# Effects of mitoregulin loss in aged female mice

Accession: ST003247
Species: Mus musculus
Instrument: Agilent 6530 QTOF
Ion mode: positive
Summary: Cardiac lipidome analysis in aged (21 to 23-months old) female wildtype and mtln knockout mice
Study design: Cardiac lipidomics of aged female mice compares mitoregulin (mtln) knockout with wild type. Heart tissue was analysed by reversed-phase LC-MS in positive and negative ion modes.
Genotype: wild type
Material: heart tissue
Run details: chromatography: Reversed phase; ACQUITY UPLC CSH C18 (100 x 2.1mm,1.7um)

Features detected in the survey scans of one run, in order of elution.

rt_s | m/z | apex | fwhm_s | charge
117 | 263.133 | 1.7e3 | 25 | -
117 | 406.027 | 1.7e3 | 41 | -
118 | 774.468 | 4.2e3 | 11 | 2
118 | 557.361 | 2.4e3 | 11 | -
118 | 596.337 | 4.8e3 | 9 | -
118 | 888.568 | 1.8e3 | 35 | -
119 | 555.376 | 2.4e3 | 54 | -
120 | 1038.646 | 7.3e3 | 9 | 1
120 | 472.341 | 5.1e3 | 9 | -
120 | 592.717 | 3.6e3 | 52 | -
120 | 542.333 | 2.3e3 | 16 | -
120 | 845.046 | 2.2e3 | 24 | -
120 | 317.122 | 1.8e3 | 3 | -
120 | 557.860 | 1.6e3 | 13 | 2
120 | 279.159 | 1.8e4 | 9 | 1
120 | 301.141 | 1.2e4 | 9 | 1
120 | 205.083 | 1.1e4 | 11 | 1
120 | 149.023 | 1.0e4 | 9 | 1
120 | 442.348 | 4.2e3 | 12 | -
120 | 522.352 | 2.4e3 | 11 | -
120 | 366.277 | 2.1e3 | 6 | -
120 | 114.089 | 1.7e3 | 108 | -
121 | 405.527 | 7.6e3 | 47 | -
121 | 597.376 | 7.3e3 | 80 | 2
121 | 398.587 | 2.0e3 | 40 | -
122 | 434.034 | 9.5e3 | 28 | -
122 | 868.062 | 3.6e3 | 31 | -
122 | 554.290 | 3.5e3 | 9 | 1
122 | 593.384 | 2.2e3 | 61 | -
122 | 676.422 | 2.1e3 | 9 | 2
122 | 473.351 | 2.0e3 | 10 | -
122 | 363.246 | 1.9e3 | 18 | -
122 | 867.059 | 1.6e4 | 28 | 2
122 | 563.366 | 5.9e3 | 28 | 3
122 | 399.264 | 2.2e3 | 30 | -
123 | 308.287 | 2.7e3 | 5 | -
123 | 223.115 | 2.2e3 | 12 | -
124 | 555.041 | 3.1e3 | 63 | -
124 | 423.028 | 2.1e3 | 23 | -
125 | 369.200 | 4.4e3 | 9 | 1
125 | 300.289 | 4.1e3 | 9 | -
125 | 844.544 | 2.2e3 | 28 | 1
125 | 569.674 | 7.5e3 | 12 | 3
125 | 854.006 | 6.7e3 | 11 | 2
125 | 423.280 | 1.6e3 | 28 | -
126 | 448.342 | 1.7e4 | 9 | 1
126 | 866.558 | 1.4e4 | 32 | -
126 | 456.303 | 3.5e3 | 5 | 2
127 | 433.783 | 9.8e3 | 28 | 2
127 | 456.311 | 3.2e3 | 5 | -
127 | 806.583 | 3.0e3 | 14 | 1
127 | 434.536 | 2.6e3 | 26 | -
127 | 570.676 | 2.1e3 | 10 | -
127 | 386.324 | 2.0e3 | 16 | -
127 | 186.058 | 1.4e4 | 143 | -
128 | 639.386 | 7.9e3 | 12 | -
128 | 745.991 | 7.2e3 | 13 | 2
128 | 762.557 | 5.7e3 | 13 | 1
128 | 319.184 | 2.8e3 | 9 | 1
128 | 223.117 | 2.5e3 | 8 | -
128 | 422.777 | 2.3e3 | 25 | -
129 | 497.664 | 6.9e3 | 14 | 3
129 | 505.808 | 1.9e3 | 9 | 2
129 | 546.355 | 1.8e3 | 20 | -
130 | 674.505 | 1.2e4 | 13 | 1
130 | 718.531 | 8.1e3 | 12 | 1
130 | 746.991 | 4.1e3 | 15 | 1
130 | 531.321 | 3.2e3 | 55 | -
130 | 554.707 | 3.1e3 | 61 | 1
130 | 630.479 | 1.5e4 | 12 | 1
130 | 639.888 | 5.9e3 | 12 | -
131 | 586.452 | 1.9e4 | 13 | 1
131 | 370.330 | 4.0e3 | 18 | -
131 | 277.174 | 2.6e3 | 12 | -
132 | 542.426 | 2.4e4 | 13 | 1
132 | 225.132 | 3.6e3 | 149 | -
132 | 456.301 | 3.1e3 | 3 | -
132 | 223.117 | 2.3e3 | 67 | -
132 | 460.646 | 1.7e3 | 15 | 3
132 | 394.323 | 2.5e3 | 16 | 1
132 | 335.133 | 2.0e3 | 16 | -
132 | 340.319 | 1.9e3 | 9 | -
133 | 372.335 | 2.8e3 | 4 | -
134 | 366.321 | 2.3e4 | 13 | 1
134 | 305.268 | 8.7e3 | 12 | 1
134 | 392.314 | 3.8e3 | 26 | -
134 | 484.320 | 3.0e3 | 38 | -
134 | 371.277 | 2.0e3 | 8 | -
134 | 238.098 | 1.7e3 | 30 | -
135 | 349.294 | 1.1e4 | 14 | 1
135 | 322.294 | 7.6e3 | 12 | 1
135 | 522.793 | 3.9e3 | 8 | 2
135 | 393.320 | 3.2e3 | 16 | -
135 | 308.293 | 2.7e3 | 14 | -
135 | 523.794 | 2.1e3 | 9 | -
135 | 348.287 | 3.5e3 | 21 | -
135 | 456.294 | 2.4e3 | 7 | -
136 | 224.128 | 2.4e4 | 151 | -
136 | 412.343 | 2.7e3 | 14 | -
136 | 504.340 | 1.9e3 | 20 | -
136 | 446.642 | 1.6e3 | 13 | -
137 | 564.298 | 4.3e3 | 8 | 1
138 | 749.458 | 2.0e3 | 13 | 2
138 | 564.365 | 1.7e3 | 12 | -
139 | 499.641 | 2.1e3 | 11 | 3
140 | 250.178 | 1.9e3 | 41 | -
140 | 471.380 | 7.2e3 | 9 | 1
140 | 748.958 | 2.5e3 | 10 | -
141 | 493.361 | 3.7e3 | 9 | -
142 | 346.271 | 3.4e3 | 25 | -
142 | 487.387 | 3.0e3 | 11 | 1
142 | 675.481 | 1.7e3 | 6 | -
142 | 625.314 | 5.5e3 | 7 | -
142 | 465.405 | 4.4e3 | 11 | -
142 | 632.415 | 3.5e3 | 7 | 1
143 | 324.290 | 6.2e3 | 16 | 1
144 | 534.299 | 4.1e3 | 5 | -
144 | 499.365 | 3.9e3 | 4 | -
144 | 586.311 | 1.7e3 | 6 | -
145 | 502.320 | 4.6e3 | 51 | -
145 | 104.107 | 3.0e3 | 9 | -
145 | 630.728 | 1.7e3 | 26 | 3
146 | 450.361 | 2.2e3 | 10 | -
147 | 522.662 | 8.5e3 | 11 | -
147 | 391.747 | 4.5e3 | 10 | -
147 | 1562.955 | 3.9e3 | 10 | 1
147 | 454.298 | 3.4e3 | 9 | -
147 | 522.998 | 3.2e3 | 11 | -
147 | 327.336 | 2.5e3 | 7 | -
147 | 367.331 | 2.1e3 | 4 | -
147 | 733.443 | 1.8e3 | 15 | 2
147 | 391.497 | 5.0e3 | 11 | 2
148 | 602.370 | 2.3e3 | 9 | 1
148 | 441.319 | 1.9e3 | 12 | -
149 | 226.181 | 1.9e3 | 21 | -
149 | 776.572 | 3.1e3 | 14 | 1
149 | 244.191 | 2.1e3 | 13 | -
149 | 485.362 | 2.1e3 | 33 | -
149 | 406.289 | 1.8e3 | 16 | -
149 | 484.384 | 1.7e3 | 17 | -
150 | 732.546 | 4.5e3 | 14 | 1
150 | 820.600 | 2.0e3 | 12 | -
151 | 228.231 | 2.0e4 | 6 | 1
151 | 535.350 | 1.7e3 | 23 | -
152 | 644.494 | 9.2e3 | 15 | 1
152 | 688.519 | 6.7e3 | 14 | 1
152 | 435.277 | 6.6e3 | 9 | 1
152 | 334.309 | 2.8e3 | 9 | 1
152 | 648.394 | 2.3e3 | 7 | 1
152 | 1133.719 | 9.8e3 | 11 | 1
152 | 634.376 | 4.6e3 | 8 | 1
152 | 547.270 | 3.3e3 | 8 | 1
152 | 374.303 | 2.6e3 | 13 | -
152 | 592.330 | 1.8e3 | 9 | -
153 | 600.468 | 1.1e4 | 16 | 1
153 | 626.390 | 5.7e3 | 20 | -
154 | 556.442 | 1.3e4 | 15 | 1
154 | 336.311 | 5.3e3 | 17 | 1
154 | 368.316 | 4.5e3 | 10 | 1
155 | 689.895 | 6.8e3 | 8 | 2
155 | 551.381 | 6.6e3 | 8 | 1
155 | 626.056 | 5.0e3 | 18 | -
156 | 512.416 | 1.6e4 | 16 | 1
156 | 528.393 | 7.4e3 | 9 | -
156 | 504.326 | 7.2e3 | 8 | 1
156 | 390.297 | 4.7e3 | 10 | 1
156 | 574.397 | 2.1e3 | 5 | 1
157 | 424.362 | 2.1e4 | 14 | 1
157 | 468.390 | 2.0e4 | 15 | 1
157 | 451.772 | 1.7e4 | 9 | 1
157 | 432.784 | 4.0e3 | 13 | -
157 | 381.340 | 3.4e3 | 12 | -
157 | 588.398 | 2.5e3 | 4 | 1
157 | 938.579 | 2.2e3 | 21 | 2
157 | 346.199 | 2.1e3 | 8 | -
157 | 187.060 | 2.0e3 | 139 | -
157 | 864.566 | 1.8e3 | 11 | -
157 | 300.851 | 2.3e3 | 8 | 3
158 | 363.309 | 5.4e3 | 15 | -
159 | 607.369 | 6.0e3 | 9 | 2
159 | 532.343 | 1.8e3 | 4 | -
159 | 299.258 | 1.7e3 | 16 | -
159 | 380.337 | 1.4e4 | 16 | -
159 | 487.355 | 3.0e3 | 9 | -
160 | 319.284 | 5.1e3 | 17 | 1
160 | 444.369 | 2.5e3 | 9 | -
160 | 588.381 | 2.2e3 | 58 | -
160 | 440.308 | 1.8e3 | 11 | -
161 | 611.377 | 3.7e3 | 12 | 3
161 | 352.248 | 3.1e3 | 7 | -
161 | 385.280 | 2.6e3 | 43 | -
162 | 172.133 | 3.0e3 | 8 | -
162 | 480.343 | 2.7e3 | 10 | -
162 | 504.333 | 2.8e3 | 8 | -
163 | 350.306 | 3.5e3 | 8 | 1
163 | 326.378 | 2.6e3 | 7 | -
163 | 654.923 | 2.6e3 | 12 | -
163 | 611.043 | 2.5e3 | 12 | 1
163 | 372.289 | 2.2e3 | 9 | -
163 | 655.920 | 2.1e3 | 12 | -
